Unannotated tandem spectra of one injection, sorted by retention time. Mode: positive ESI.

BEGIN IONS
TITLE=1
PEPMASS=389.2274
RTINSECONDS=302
95.0896 9
98.0623 15
111.0954 7
130.0504 17
137.0969 8
137.1317 10
141.0751 7
144.0458 7
147.1113 6
149.1324 6
163.1533 7
166.1167 7
181.1256 9
182.1456 7
199.1490 6
200.1241 10
218.0233 7
231.0526 13
235.0578 11
241.1224 7
265.0664 9
295.2262 7
304.8512 7
346.2806 10
347.2767 8
371.1457 7
387.2283 9
389.2286 100
END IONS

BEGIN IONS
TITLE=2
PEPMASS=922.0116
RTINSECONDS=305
112.0864 4
143.1188 3
149.0562 3
157.1348 3
174.0893 3
177.0867 3
203.0641 4
205.0937 3
226.1077 3
300.1869 11
301.1934 5
305.1711 3
358.2181 3
368.1885 3
377.1264 3
383.2179 3
399.2358 3
401.2336 3
457.2608 4
471.2794 3
510.2142 3
544.1688 3
548.2014 4
635.1677 3
779.3836 4
780.3655 4
786.2288 5
922.0130 100
END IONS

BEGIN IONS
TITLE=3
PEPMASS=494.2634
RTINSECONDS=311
175.1084 4
185.0916 3
458.2875 100
459.2893 25
460.2888 4
494.2623 20
END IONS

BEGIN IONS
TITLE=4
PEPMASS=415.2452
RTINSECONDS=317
105.0696 8
119.0862 6
128.0732 5
145.1023 12
149.0964 6
155.0803 6
156.1477 5
173.0959 6
173.1227 6
174.1026 5
177.0947 5
180.0560 7
190.9961 5
219.0145 6
230.1922 6
238.9886 6
254.2449 6
261.1012 5
279.0413 6
287.0593 5
307.1662 6
329.1609 5
339.1740 5
339.3418 6
353.0678 5
413.2301 7
413.3260 6
415.2461 100
END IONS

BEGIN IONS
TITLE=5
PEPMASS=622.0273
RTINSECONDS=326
269.9357 1
274.9309 1
289.9409 1
290.9276 1
291.9378 1
311.9470 1
329.9568 1
331.9539 2
333.9507 1
349.9634 1
351.9605 1
353.9553 1
373.9635 1
391.9745 1
393.9700 4
395.9638 1
413.9771 2
415.9720 3
455.9881 3
457.9841 1
475.9944 3
477.9893 7
478.9942 1
540.0063 16
541.0093 2
558.0175 5
559.0173 1
622.0304 100
END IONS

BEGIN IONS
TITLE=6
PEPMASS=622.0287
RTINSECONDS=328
125.9916 1
269.9351 1
287.9457 1
289.9445 1
290.9252 1
291.9388 1
329.9588 1
331.9545 2
333.9510 1
351.9582 1
352.9433 1
353.9527 1
373.9640 1
391.9738 1
393.9702 4
395.9645 1
413.9753 3
415.9714 3
455.9881 3
457.9832 1
475.9932 4
477.9875 6
478.9879 1
540.0045 16
541.0052 2
558.0183 5
559.0200 1
622.0289 100
END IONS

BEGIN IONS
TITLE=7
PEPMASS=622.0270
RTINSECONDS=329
245.9353 1
269.9342 1
287.9466 1
289.9431 1
290.9275 1
291.9359 1
331.9520 2
333.9453 1
351.9567 1
352.9404 1
353.9553 1
357.2007 1
373.9601 1
391.9704 1
393.9678 4
395.9666 1
413.9750 2
415.9698 3
455.9858 4
457.9807 1
475.9910 4
477.9868 6
478.9837 1
540.0037 16
541.0085 2
558.0143 5
559.0219 1
622.0267 100
END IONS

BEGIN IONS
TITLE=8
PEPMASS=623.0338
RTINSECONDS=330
204.9727 4
269.9346 4
287.9438 6
289.9394 9
290.9230 4
291.9358 5
329.9536 5
331.9499 13
333.9444 5
349.9597 4
351.9565 9
353.9519 6
357.2004 5
373.9600 6
393.9667 26
395.9644 5
413.9732 15
415.9670 16
455.9828 20
457.9793 7
475.9895 24
477.9864 39
478.9819 4
540.0028 100
541.0027 12
558.0128 33
559.0153 4
623.0294 79
END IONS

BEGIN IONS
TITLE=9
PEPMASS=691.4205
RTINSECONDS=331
341.2051 4
355.1806 7
357.2008 95
358.2058 20
359.2162 100
360.2218 17
END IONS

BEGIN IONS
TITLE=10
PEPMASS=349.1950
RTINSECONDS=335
105.0684 12
107.0495 9
109.0606 8
131.0826 12
141.0211 9
145.0627 5
154.0587 5
155.0625 6
155.0867 8
157.1012 9
159.0832 7
164.9934 6
169.0745 5
177.1239 5
182.0810 6
200.1378 6
203.0749 5
219.0956 5
223.0887 5
228.1456 6
233.2028 5
236.2029 6
246.9210 5
270.9624 5
287.2134 6
291.1978 6
309.1762 10
349.1959 100
END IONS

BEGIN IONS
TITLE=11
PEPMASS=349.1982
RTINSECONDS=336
102.0574 46
111.0459 76
129.0676 48
133.1010 100
134.0684 38
135.1085 34
141.0685 46
145.0621 42
145.0989 37
155.0847 50
170.9776 35
181.0665 36
183.0419 34
191.9796 37
193.1017 38
195.0067 50
207.0851 34
213.1616 34
216.0311 44
221.1241 55
227.0621 37
229.1525 35
231.1394 42
248.9893 37
260.0418 43
263.1554 34
299.0768 37
304.2333 38
END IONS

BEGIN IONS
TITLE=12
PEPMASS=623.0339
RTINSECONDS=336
287.9472 5
289.9413 8
290.9254 4
311.9468 4
329.9605 4
331.9502 14
333.9464 5
351.9603 10
353.9556 5
393.9694 24
395.9661 5
413.9743 16
415.9695 15
455.9849 22
457.9831 5
475.9926 22
477.9863 40
478.9843 6
540.0032 99
541.0056 13
558.0163 36
559.0150 4
623.0295 100
END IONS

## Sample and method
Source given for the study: Coral
Acquired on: Q Exactive
Title: Coral Organelles
